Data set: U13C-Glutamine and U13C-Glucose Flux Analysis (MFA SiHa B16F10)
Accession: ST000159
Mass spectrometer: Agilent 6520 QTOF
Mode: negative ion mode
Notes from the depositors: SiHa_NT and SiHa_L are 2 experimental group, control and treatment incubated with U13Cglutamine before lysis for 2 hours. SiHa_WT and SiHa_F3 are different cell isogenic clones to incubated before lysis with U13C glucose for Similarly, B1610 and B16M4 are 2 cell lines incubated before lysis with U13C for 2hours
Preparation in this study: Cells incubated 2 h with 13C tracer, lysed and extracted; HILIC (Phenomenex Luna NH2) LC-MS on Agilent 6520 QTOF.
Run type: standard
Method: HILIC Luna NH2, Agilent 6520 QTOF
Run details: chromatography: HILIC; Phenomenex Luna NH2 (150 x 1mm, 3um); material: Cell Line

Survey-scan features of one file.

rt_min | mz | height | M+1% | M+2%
27.11 | 475.307 | 2.2e3 | - | -
27.11 | 617.353 | 1.9e3 | 49 | -
27.13 | 194.911 | 6.8e3 | - | -
27.15 | 699.388 | 2.5e3 | - | -
27.15 | 330.995 | 1.8e3 | - | -
27.16 | 235.182 | 1.4e4 | - | -
27.18 | 315.254 | 2.3e3 | - | -
27.20 | 643.365 | 2.2e3 | - | -
27.21 | 236.176 | 3.7e3 | - | -
27.21 | 459.308 | 2.8e3 | - | -
27.23 | 59.016 | 2.7e4 | - | -
27.23 | 289.058 | 1.7e4 | 23 | 12
27.23 | 461.291 | 2.7e3 | - | -
27.23 | 253.021 | 2.5e3 | - | -
27.23 | 199.171 | 1.9e3 | - | -
27.25 | 93.036 | 2.3e4 | 7 | -
27.25 | 433.294 | 5.2e3 | - | -
27.25 | 607.379 | 2.5e3 | - | -
27.25 | 475.302 | 2.5e3 | - | -
27.25 | 349.024 | 1.8e3 | - | -
27.26 | 271.101 | 4.7e4 | 19 | 6
27.26 | 211.080 | 4.6e4 | 17 | 6
27.28 | 194.909 | 6.9e3 | - | -
27.28 | 447.275 | 3.0e3 | - | -
27.30 | 325.032 | 2.6e3 | - | -
27.33 | 227.203 | 9.0e3 | 14 | -
27.36 | 390.252 | 2.2e3 | - | -
27.38 | 265.149 | 1.1e5 | 14 | 6
27.38 | 439.114 | 7.3e3 | 31 | -
27.38 | 517.091 | 3.9e3 | 30 | -
27.38 | 192.070 | 1.9e3 | - | -
27.40 | 241.218 | 3.7e3 | 23 | -
27.40 | 404.233 | 1.8e3 | - | -
27.41 | 448.275 | 1.8e3 | - | -
27.43 | 345.118 | 8.0e3 | 31 | -
27.43 | 279.164 | 2.5e3 | - | -
27.46 | 285.099 | 3.0e4 | 25 | 11
27.53 | 174.059 | 2.9e3 | - | -
27.53 | 272.883 | 1.9e3 | - | -
27.55 | 311.902 | 1.9e3 | - | -
27.56 | 520.112 | 1.8e3 | - | -
27.61 | 208.072 | 1.9e3 | - | -
27.63 | 519.109 | 4.8e3 | - | -
27.63 | 289.061 | 1.9e3 | - | -
27.66 | 283.264 | 4.2e3 | - | -
27.68 | 521.108 | 2.4e3 | - | -
27.71 | 359.117 | 6.4e3 | - | -
27.73 | 543.100 | 9.2e3 | 46 | -
27.75 | 517.099 | 1.8e3 | - | -
27.76 | 360.120 | 2.1e3 | - | -
27.78 | 545.101 | 2.5e3 | - | -
27.78 | 311.115 | 1.9e3 | - | -
27.80 | 405.156 | 1.8e5 | 31 | 12
27.80 | 465.171 | 3.7e4 | 36 | -
27.81 | 427.138 | 2.6e3 | 32 | -
27.83 | 468.158 | 2.7e3 | - | -
27.85 | 441.132 | 4.2e4 | 32 | 43
27.85 | 467.170 | 5.3e3 | - | -
28.03 | 289.059 | 1.8e3 | - | -
28.06 | 466.167 | 2.7e3 | - | -
28.06 | 364.889 | 1.9e3 | - | -
28.06 | 447.271 | 1.9e3 | - | -
28.15 | 481.174 | 1.9e3 | - | -
28.18 | 194.905 | 3.5e3 | - | -
28.20 | 479.175 | 9.5e3 | 41 | -
28.21 | 194.935 | 2.5e3 | - | -
28.21 | 515.153 | 2.4e3 | - | -
28.23 | 436.969 | 2.3e3 | - | -
28.28 | 412.824 | 3.0e3 | - | -
28.33 | 177.040 | 2.1e3 | - | -
28.35 | 395.868 | 3.1e3 | - | -
28.38 | 263.005 | 9.6e3 | - | -
28.41 | 414.873 | 2.9e3 | - | -
28.48 | 396.865 | 1.1e4 | - | -
28.51 | 398.863 | 2.8e3 | - | -
28.51 | 333.268 | 2.5e3 | - | -
28.60 | 397.865 | 4.2e3 | - | -
28.60 | 289.057 | 1.8e3 | - | -
28.61 | 410.245 | 1.9e3 | - | -
28.66 | 331.267 | 3.2e4 | - | -
28.66 | 391.289 | 2.9e4 | 28 | 10
28.66 | 553.194 | 1.9e3 | - | -
28.71 | 332.270 | 7.5e3 | - | -
28.73 | 534.809 | 4.1e3 | - | -
28.73 | 367.244 | 3.3e3 | - | -
28.73 | 288.909 | 2.9e3 | - | -
28.75 | 635.208 | 9.0e3 | 51 | 57
28.75 | 409.244 | 4.5e3 | - | -
28.78 | 599.231 | 2.2e4 | 51 | 24
28.81 | 476.840 | 2.8e3 | - | -
28.81 | 294.889 | 1.8e3 | - | -
28.83 | 337.898 | 3.5e3 | - | -
28.85 | 465.144 | 1.9e3 | - | -
28.86 | 535.808 | 2.0e3 | - | -
28.93 | 247.046 | 2.0e3 | - | -
28.93 | 194.935 | 1.9e3 | - | -
28.95 | 293.891 | 2.2e3 | - | -
28.96 | 210.931 | 2.8e3 | - | -
28.98 | 659.198 | 3.1e3 | - | -
28.98 | 473.845 | 2.4e3 | - | -
